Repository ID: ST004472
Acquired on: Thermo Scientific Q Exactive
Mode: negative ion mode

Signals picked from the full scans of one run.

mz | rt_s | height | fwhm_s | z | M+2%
156.027 | 755 | 2.0e5 | 41 | - | -
262.123 | 755 | 1.4e5 | 10 | - | -
158.939 | 755 | 1.2e5 | 13 | - | -
322.144 | 755 | 1.1e5 | 11 | - | -
108.029 | 755 | 9.2e4 | 24 | - | -
168.041 | 755 | 7.9e4 | 28 | - | -
112.040 | 755 | 4.7e4 | 27 | - | -
409.103 | 755 | 4.6e4 | 8 | - | -
122.023 | 755 | 4.0e4 | 13 | - | -
185.157 | 757 | 3.5e5 | 9 | - | -
393.141 | 757 | 1.5e5 | 36 | - | -
132.868 | 757 | 1.2e5 | 29 | - | -
166.025 | 757 | 5.8e4 | 21 | - | -
128.004 | 757 | 4.4e4 | 20 | - | -
244.113 | 758 | 4.2e5 | 23 | - | -
197.039 | 758 | 1.5e5 | 23 | - | -
289.050 | 758 | 1.5e5 | 13 | - | -
298.099 | 758 | 1.1e5 | 8 | - | -
331.097 | 758 | 8.1e4 | 10 | - | -
165.050 | 758 | 8.0e4 | 48 | - | -
475.133 | 758 | 6.2e4 | 13 | - | -
262.069 | 758 | 5.3e4 | 21 | - | -
147.039 | 758 | 4.5e4 | 82 | - | -
207.058 | 759 | 9.5e4 | 17 | - | -
346.115 | 759 | 7.0e4 | 10 | - | -
392.140 | 759 | 4.8e4 | 14 | - | -
345.132 | 759 | 4.0e4 | 9 | - | -
157.050 | 759 | 4.0e4 | 112 | - | -
245.043 | 761 | 2.3e5 | 7 | - | -
116.972 | 761 | 1.7e5 | 50 | - | -
285.001 | 761 | 1.3e5 | 16 | - | -
74.015 | 761 | 8.9e4 | 26 | - | -
377.130 | 761 | 5.8e4 | 10 | - | -
116.035 | 761 | 5.6e4 | 34 | - | -
219.009 | 761 | 5.5e4 | 10 | - | -
122.024 | 761 | 4.0e4 | 17 | - | -
236.045 | 762 | 6.6e4 | 20 | - | -
186.103 | 764 | 2.6e5 | 48 | - | -
234.048 | 764 | 1.8e5 | 19 | - | -
223.138 | 764 | 7.8e4 | 19 | - | -
173.082 | 764 | 5.1e4 | 11 | - | -
368.096 | 764 | 4.3e4 | 12 | - | -
219.037 | 765 | 8.3e4 | 27 | - | -
140.963 | 765 | 8.0e4 | 19 | - | -
106.041 | 767 | 7.4e4 | 25 | - | -
326.049 | 767 | 4.4e4 | 16 | - | -
221.104 | 767 | 4.1e4 | 32 | - | -
261.067 | 768 | 2.9e5 | 20 | - | -
246.056 | 768 | 1.1e5 | 23 | - | -
102.056 | 768 | 9.4e4 | 23 | - | -
233.053 | 768 | 4.4e4 | 23 | - | -
184.997 | 769 | 6.4e4 | 10 | - | -
118.969 | 769 | 5.3e4 | 52 | - | -
130.135 | 769 | 4.3e4 | 34 | - | -
119.947 | 775 | 9.3e4 | 40 | - | -
112.985 | 777 | 1.1e5 | 145 | - | -
116.035 | 777 | 4.1e4 | 22 | - | -
141.070 | 778 | 8.1e4 | 20 | - | -
197.054 | 786 | 1.0e5 | 9 | - | -
97.041 | 786 | 6.9e4 | 9 | - | -
301.135 | 786 | 6.8e4 | 7 | - | -
200.029 | 786 | 6.4e4 | 9 | - | -
381.107 | 787 | 3.8e4 | 12 | - | -
236.992 | 789 | 4.5e4 | 41 | - | -
145.014 | 790 | 2.3e5 | 15 | - | -
181.009 | 790 | 1.7e5 | 37 | - | -
141.070 | 790 | 1.0e5 | 13 | - | -
146.908 | 790 | 8.4e4 | 102 | - | -
140.963 | 790 | 6.2e4 | 7 | - | -
270.942 | 790 | 5.2e4 | 28 | - | -
173.957 | 790 | 5.0e4 | 64 | - | -
127.001 | 790 | 4.6e4 | 51 | - | -
80.917 | 790 | 4.3e4 | 70 | - | -
357.109 | 792 | 1.5e5 | 10 | - | -
101.981 | 792 | 5.1e4 | 32 | - | -
115.003 | 793 | 2.0e5 | 7 | - | -
99.006 | 795 | 3.4e5 | 94 | - | -
204.970 | 795 | 1.4e5 | 34 | - | -
141.071 | 795 | 8.9e4 | 6 | - | -
90.971 | 795 | 6.9e4 | 35 | - | -
286.974 | 795 | 5.3e4 | 32 | - | -
246.981 | 796 | 1.4e5 | 35 | - | -
381.009 | 796 | 6.6e4 | 19 | - | -
223.020 | 798 | 1.9e5 | 58 | - | -
143.991 | 798 | 1.7e5 | 38 | - | -
132.982 | 798 | 1.5e5 | 78 | - | -
283.028 | 798 | 1.4e5 | 24 | - | -
299.006 | 798 | 1.3e5 | 27 | - | -
256.995 | 798 | 1.2e5 | 27 | - | -
140.963 | 798 | 1.0e5 | 10 | - | -
365.031 | 798 | 6.5e4 | 18 | - | -
236.971 | 798 | 5.7e4 | 65 | - | -
338.998 | 798 | 5.1e4 | 18 | - | -
263.012 | 798 | 4.6e4 | 47 | - | -
162.960 | 798 | 4.1e4 | 35 | - | -
322.967 | 798 | 4.0e4 | 25 | - | -
142.996 | 798 | 4.0e4 | 45 | - | -
328.984 | 798 | 3.9e4 | 34 | - | -
202.026 | 799 | 2.2e5 | 72 | - | -
154.947 | 799 | 2.2e5 | 70 | - | -
232.979 | 799 | 9.7e4 | 68 | - | -
234.975 | 800 | 1.4e5 | 74 | - | -
313.931 | 800 | 9.9e4 | 59 | - | -
186.052 | 800 | 3.8e4 | 12 | - | -
145.050 | 802 | 2.6e5 | 23 | - | -
298.022 | 802 | 4.8e4 | 19 | - | -
88.040 | 803 | 1.5e5 | 12 | - | -
222.036 | 803 | 1.0e5 | 29 | - | -
111.020 | 803 | 9.5e4 | 148 | - | -
178.006 | 803 | 4.4e4 | 24 | - | -
118.092 | 805 | 3.5e5 | 6 | - | -
77.015 | 805 | 2.2e5 | 28 | - | -
276.040 | 805 | 1.3e5 | 24 | - | -
282.057 | 805 | 1.0e5 | 24 | - | -
202.033 | 805 | 7.2e4 | 26 | - | -
342.065 | 805 | 6.6e4 | 20 | - | -
145.062 | 805 | 6.1e4 | 19 | - | -
303.055 | 805 | 5.8e4 | 22 | - | -
293.028 | 805 | 5.1e4 | 26 | - | -
220.996 | 805 | 4.8e4 | 68 | - | -
425.123 | 805 | 4.3e4 | 36 | - | -
148.906 | 805 | 4.0e4 | 98 | - | -
303.131 | 806 | 1.6e5 | 19 | - | -
176.009 | 806 | 1.5e5 | 23 | - | -
281.073 | 806 | 1.5e5 | 22 | - | -
341.094 | 806 | 1.2e5 | 19 | - | -
260.062 | 806 | 1.2e5 | 24 | - | -
216.019 | 806 | 1.1e5 | 23 | - | -
319.099 | 806 | 9.7e4 | 19 | - | -
275.056 | 806 | 8.0e4 | 19 | - | -
302.118 | 806 | 6.0e4 | 17 | - | -
358.043 | 806 | 5.6e4 | 23 | - | -
417.080 | 806 | 5.6e4 | 20 | - | -
422.113 | 806 | 5.4e4 | 17 | - | -
275.065 | 806 | 4.5e4 | 19 | - | -
401.102 | 806 | 4.5e4 | 19 | - | -
188.056 | 806 | 4.5e4 | 4 | - | -
287.103 | 806 | 4.0e4 | 7 | - | -
92.975 | 808 | 2.6e5 | 112 | - | -
147.946 | 808 | 1.7e5 | 85 | - | -
294.013 | 808 | 1.3e5 | 22 | - | -
400.131 | 808 | 1.3e5 | 17 | 1 | -
376.110 | 808 | 1.1e5 | 20 | - | -
398.123 | 808 | 9.9e4 | 23 | - | -
174.008 | 808 | 7.1e4 | 27 | - | -
335.077 | 808 | 6.7e4 | 19 | - | -
256.086 | 808 | 6.6e4 | 24 | - | -
116.035 | 808 | 6.4e4 | 79 | - | -
394.114 | 808 | 5.9e4 | 16 | - | -
210.931 | 808 | 5.4e4 | 73 | - | -
293.019 | 808 | 5.0e4 | 20 | - | -
476.117 | 808 | 4.8e4 | 19 | - | -
96.009 | 808 | 3.9e4 | 144 | - | -
233.991 | 809 | 5.2e4 | 22 | - | -
162.068 | 811 | 1.7e5 | 10 | - | -
285.120 | 811 | 1.6e5 | 10 | - | -
304.052 | 811 | 1.3e5 | 20 | - | -
349.119 | 811 | 6.7e4 | 12 | - | -
427.163 | 811 | 5.6e4 | 10 | - | -
441.193 | 811 | 5.5e4 | 14 | - | -
317.129 | 811 | 5.0e4 | 19 | - | -
212.834 | 811 | 4.7e4 | 23 | - | -
446.118 | 811 | 4.5e4 | 14 | - | -
335.062 | 811 | 4.0e4 | 20 | - | -
380.050 | 811 | 4.0e4 | 16 | - | -
171.020 | 811 | 3.9e4 | 122 | - | -
385.131 | 812 | 1.9e5 | 14 | - | -
249.016 | 812 | 1.7e5 | 14 | - | -
350.122 | 812 | 1.6e5 | 13 | - | -
246.041 | 812 | 1.3e5 | 16 | - | -
338.004 | 812 | 1.3e5 | 14 | - | -
237.109 | 812 | 9.1e4 | 17 | - | -
141.070 | 812 | 7.5e4 | 9 | - | -
316.052 | 812 | 6.8e4 | 20 | - | -
369.993 | 812 | 6.5e4 | 22 | - | -
368.127 | 812 | 4.5e4 | 9 | - | -
161.045 | 812 | 4.4e4 | 19 | - | -
127.897 | 813 | 2.7e5 | 56 | - | -
305.079 | 813 | 2.7e5 | 14 | 1 | -
215.837 | 813 | 2.1e5 | 47 | - | -
217.835 | 813 | 9.2e4 | 43 | - | -
221.030 | 813 | 8.2e4 | 36 | - | -
286.042 | 813 | 5.2e4 | 20 | - | -
214.833 | 813 | 4.3e4 | 24 | - | -
159.066 | 813 | 4.2e4 | 109 | - | -
129.056 | 815 | 3.6e5 | 310 | - | -
182.009 | 816 | 1.9e5 | 7 | - | -
160.025 | 816 | 1.8e5 | 9 | - | -
94.030 | 816 | 1.4e5 | 10 | - | -
293.015 | 816 | 1.1e5 | 22 | - | -
94.972 | 816 | 1.1e5 | 76 | - | -
250.981 | 816 | 1.0e5 | 34 | - | -
149.944 | 816 | 7.6e4 | 98 | - | -
332.111 | 816 | 7.1e4 | 7 | - | -
100.040 | 816 | 4.3e4 | 19 | - | -
125.899 | 818 | 4.2e5 | 53 | - | -
196.994 | 818 | 2.8e5 | 70 | - | -
208.934 | 818 | 1.3e5 | 71 | - | -
232.924 | 818 | 6.2e4 | 54 | - | -
147.030 | 818 | 4.6e4 | 33 | - | -
195.088 | 819 | 2.4e5 | 9 | - | -
77.015 | 819 | 2.3e5 | 14 | - | -
74.044 | 819 | 1.3e5 | 9 | - | -
247.990 | 819 | 1.1e5 | 34 | - | -
158.043 | 819 | 1.0e5 | 26 | - | -
214.039 | 819 | 6.6e4 | 21 | - | -
156.028 | 819 | 5.2e4 | 19 | - | -
199.055 | 821 | 5.8e4 | 13 | - | -
103.957 | 821 | 5.0e4 | 66 | - | -
286.102 | 822 | 2.2e5 | 10 | - | -
227.065 | 822 | 1.5e5 | 13 | - | -
230.039 | 822 | 1.4e5 | 11 | - | -
334.177 | 822 | 1.3e5 | 13 | 1 | -
472.207 | 822 | 7.1e4 | 18 | - | -
319.027 | 822 | 5.6e4 | 14 | - | -
167.043 | 822 | 5.1e4 | 13 | - | -
193.035 | 822 | 4.8e4 | 9 | - | -
331.145 | 822 | 4.4e4 | 13 | - | -
313.134 | 822 | 4.1e4 | 10 | - | -
272.108 | 823 | 4.3e5 | 11 | - | -
127.051 | 823 | 2.3e5 | 13 | - | -
287.086 | 823 | 7.5e4 | 9 | - | -
309.068 | 823 | 5.9e4 | 10 | - | -
228.049 | 823 | 4.3e4 | 10 | - | -
271.105 | 823 | 4.2e4 | 11 | - | -
128.035 | 825 | 4.0e5 | 13 | 1 | -
217.976 | 825 | 3.1e5 | 23 | - | -
102.056 | 825 | 2.6e5 | 11 | - | -
155.975 | 825 | 1.9e5 | 23 | - | -
242.097 | 825 | 1.8e5 | 21 | - | -
168.027 | 825 | 1.1e5 | 10 | - | -
140.963 | 825 | 8.1e4 | 40 | - | -
77.015 | 826 | 2.4e5 | 7 | - | -
76.012 | 826 | 6.8e4 | 93 | - | -
231.023 | 826 | 3.9e4 | 7 | - | -
197.567 | 826 | 3.9e4 | 7 | - | -
462.114 | 828 | 1.2e5 | 7 | - | -
100.933 | 829 | 2.2e5 | 18 | - | -
118.091 | 829 | 1.8e5 | 11 | - | -
156.998 | 829 | 7.2e4 | 104 | - | -
196.072 | 829 | 7.2e4 | 153 | - | -
267.057 | 829 | 6.0e4 | 10 | - | -
145.098 | 829 | 4.5e4 | 59 | - | -
290.119 | 831 | 3.2e5 | 13 | - | -
320.047 | 831 | 2.9e5 | 39 | - | -
234.958 | 831 | 1.3e5 | 20 | - | -
272.086 | 831 | 7.6e4 | 13 | - | -
279.000 | 831 | 7.1e4 | 39 | - | -
242.080 | 831 | 7.0e4 | 6 | - | -
389.126 | 831 | 6.7e4 | 18 | - | -
130.060 | 831 | 6.5e4 | 106 | - | -
112.937 | 831 | 5.4e4 | 18 | - | -
191.068 | 831 | 4.6e4 | 7 | - | -
237.953 | 832 | 3.6e5 | 20 | - | -
316.116 | 832 | 2.1e5 | 9 | - | -
415.141 | 832 | 8.2e4 | 16 | - | -
144.027 | 832 | 7.6e4 | 11 | - | -
262.024 | 832 | 5.4e4 | 16 | - | -
161.994 | 832 | 5.2e4 | 10 | - | -
202.003 | 832 | 4.7e4 | 17 | - | -
105.032 | 832 | 4.0e4 | 14 | - | -
189.013 | 833 | 4.2e5 | 11 | - | -
186.038 | 833 | 3.3e5 | 13 | - | -
231.059 | 833 | 3.3e5 | 11 | - | -
458.191 | 833 | 8.3e4 | 10 | - | -
355.977 | 833 | 5.1e4 | 45 | - | -
104.001 | 835 | 1.8e5 | 14 | - | -
214.048 | 835 | 1.1e5 | 9 | - | -
208.020 | 835 | 8.0e4 | 11 | - | -
159.023 | 835 | 7.6e4 | 34 | - | -
471.084 | 835 | 5.6e4 | 10 | - | -
186.026 | 835 | 5.1e4 | 10 | - | -
74.988 | 835 | 4.6e4 | 72 | - | -
268.041 | 835 | 4.4e4 | 10 | - | -
243.953 | 835 | 4.3e4 | 10 | - | -
253.041 | 835 | 4.2e4 | 7 | - | -
203.023 | 836 | 2.2e5 | 31 | - | -
284.919 | 836 | 1.3e5 | 17 | - | -
246.046 | 836 | 4.6e4 | 16 | - | -
159.970 | 838 | 3.0e5 | 11 | - | -
285.001 | 838 | 3.0e5 | 20 | - | -
223.984 | 838 | 2.7e5 | 14 | - | -
203.960 | 838 | 2.6e5 | 11 | - | -
116.921 | 838 | 2.5e5 | 18 | - | -
194.819 | 838 | 1.6e5 | 16 | - | -
274.880 | 838 | 1.4e5 | 6 | - | -
238.000 | 838 | 1.4e5 | 14 | - | -
113.926 | 838 | 1.3e5 | 17 | - | -
245.966 | 838 | 5.8e4 | 4 | - | -
203.056 | 838 | 5.4e4 | 7 | - | -
77.015 | 839 | 2.3e5 | 20 | - | -
200.945 | 839 | 1.2e5 | 14 | - | -
283.043 | 839 | 8.8e4 | 8 | - | -
358.840 | 839 | 8.4e4 | 10 | - | -
336.858 | 840 | 3.6e5 | 8 | - | -
261.835 | 840 | 3.1e5 | 6 | - | -
195.926 | 840 | 2.6e5 | 6 | - | -
88.988 | 840 | 2.5e5 | 16 | - | -
314.877 | 840 | 2.4e5 | 8 | - | -
118.942 | 840 | 2.0e5 | 13 | - | -
257.845 | 840 | 1.9e5 | 6 | - | -
178.963 | 840 | 1.8e5 | 11 | - | -
103.040 | 840 | 1.7e5 | 81 | - | -
218.905 | 840 | 1.5e5 | 10 | - | -
175.937 | 840 | 1.4e5 | 6 | - | -
330.841 | 840 | 1.3e5 | 7 | - | -
198.883 | 840 | 1.1e5 | 6 | - | -
312.972 | 840 | 1.1e5 | 8 | - | -
274.862 | 840 | 1.0e5 | 6 | - | -
456.807 | 840 | 9.9e4 | 8 | - | -
176.917 | 840 | 8.6e4 | 6 | - | -
314.864 | 840 | 8.5e4 | 6 | - | -
176.933 | 840 | 8.4e4 | 6 | - | -
227.830 | 840 | 8.3e4 | 11 | - | -
178.950 | 840 | 7.3e4 | 10 | - | -
232.883 | 840 | 5.5e4 | 8 | - | -
370.075 | 840 | 4.3e4 | 8 | - | -
612.828 | 840 | 4.2e4 | 6 | - | -
98.924 | 840 | 3.9e4 | 6 | - | -
162.019 | 840 | 3.8e4 | 119 | - | -
143.915 | 842 | 2.8e5 | 17 | - | -
198.881 | 842 | 1.6e5 | 7 | - | -
116.969 | 842 | 1.4e5 | 10 | - | -
238.891 | 842 | 1.3e5 | 10 | - | -
85.999 | 842 | 1.1e5 | 109 | - | -
276.842 | 842 | 1.1e5 | 6 | - | -
292.895 | 842 | 8.5e4 | 7 | - | -
134.945 | 842 | 8.4e4 | 8 | - | -
180.882 | 842 | 8.1e4 | 6 | - | -
254.949 | 842 | 7.9e4 | 8 | - | -
180.842 | 842 | 6.3e4 | 11 | - | -
528.949 | 842 | 4.5e4 | 6 | - | -
115.003 | 842 | 4.4e4 | 26 | - | -
75.029 | 842 | 4.0e4 | 34 | - | -
318.149 | 842 | 3.9e4 | 11 | - | -
144.915 | 842 | 3.9e4 | 14 | - | -
320.827 | 843 | 1.7e5 | 7 | - | -
254.911 | 843 | 1.3e5 | 7 | - | -
253.914 | 843 | 1.3e5 | 8 | - | -
318.826 | 843 | 1.1e5 | 7 | - | -
314.829 | 843 | 1.1e5 | 7 | - | -
330.892 | 843 | 1.0e5 | 7 | - | -
317.828 | 843 | 1.0e5 | 8 | - | -
248.973 | 843 | 7.4e4 | 144 | - | -
159.893 | 843 | 6.7e4 | 6 | - | -
322.829 | 843 | 6.5e4 | 6 | - | -
316.827 | 843 | 5.8e4 | 6 | - | -
319.828 | 843 | 5.5e4 | 7 | - | -
450.112 | 843 | 5.3e4 | 8 | - | -
156.005 | 843 | 5.2e4 | 108 | - | -
272.921 | 843 | 5.2e4 | 7 | - | -
451.116 | 845 | 3.1e5 | 10 | - | -
217.853 | 845 | 2.6e5 | 11 | - | -
312.855 | 845 | 1.7e5 | 6 | - | -
398.805 | 845 | 1.2e5 | 4 | - | -
292.836 | 845 | 1.2e5 | 11 | - | -
306.857 | 845 | 1.2e5 | 6 | - | -
310.855 | 845 | 1.1e5 | 6 | - | -
122.024 | 845 | 1.1e5 | 33 | - | -
309.856 | 845 | 9.3e4 | 6 | - | -
372.808 | 845 | 8.9e4 | 7 | - | -
396.804 | 845 | 7.4e4 | 6 | - | -
329.882 | 845 | 7.1e4 | 8 | - | -
336.878 | 845 | 7.1e4 | 11 | - | -
314.857 | 845 | 6.8e4 | 6 | - | -
340.065 | 845 | 6.6e4 | 8 | - | -
311.856 | 845 | 6.5e4 | 6 | - | -
178.844 | 845 | 6.2e4 | 11 | - | -
218.852 | 845 | 5.9e4 | 11 | - | -
171.910 | 845 | 4.9e4 | 10 | - | -
271.924 | 845 | 4.0e4 | 7 | - | -
218.942 | 846 | 3.6e5 | 11 | - | -
166.014 | 846 | 2.5e5 | 17 | 1 | -
285.001 | 846 | 1.9e5 | 10 | - | -
270.888 | 846 | 1.5e5 | 9 | - | -
214.859 | 846 | 1.3e5 | 8 | - | -
193.910 | 846 | 1.0e5 | 97 | - | -
177.903 | 846 | 9.2e4 | 10 | - | -
316.890 | 846 | 8.3e4 | 8 | - | -
342.023 | 846 | 8.0e4 | 6 | - | -
340.796 | 846 | 7.9e4 | 7 | - | -
173.009 | 846 | 7.7e4 | 8 | - | -
175.024 | 846 | 7.2e4 | 6 | - | -
453.074 | 846 | 6.7e4 | 9 | - | -
132.030 | 846 | 6.1e4 | 13 | - | -
236.878 | 846 | 5.7e4 | 8 | - | -
181.937 | 846 | 5.7e4 | 14 | - | -
303.997 | 846 | 5.4e4 | 27 | - | -
338.795 | 846 | 5.2e4 | 7 | - | -
224.835 | 846 | 4.0e4 | 10 | - | -
300.870 | 846 | 3.8e4 | 6 | - | -
238.870 | 848 | 3.2e5 | 9 | - | -
237.871 | 848 | 3.0e5 | 9 | - | -
234.872 | 848 | 2.7e5 | 9 | - | -
217.976 | 848 | 2.4e5 | 7 | - | -
116.888 | 848 | 2.1e5 | 13 | - | -
116.921 | 848 | 2.1e5 | 6 | - | -
159.970 | 848 | 1.9e5 | 7 | - | -
133.014 | 848 | 1.9e5 | 20 | - | -
160.892 | 848 | 1.9e5 | 11 | - | -
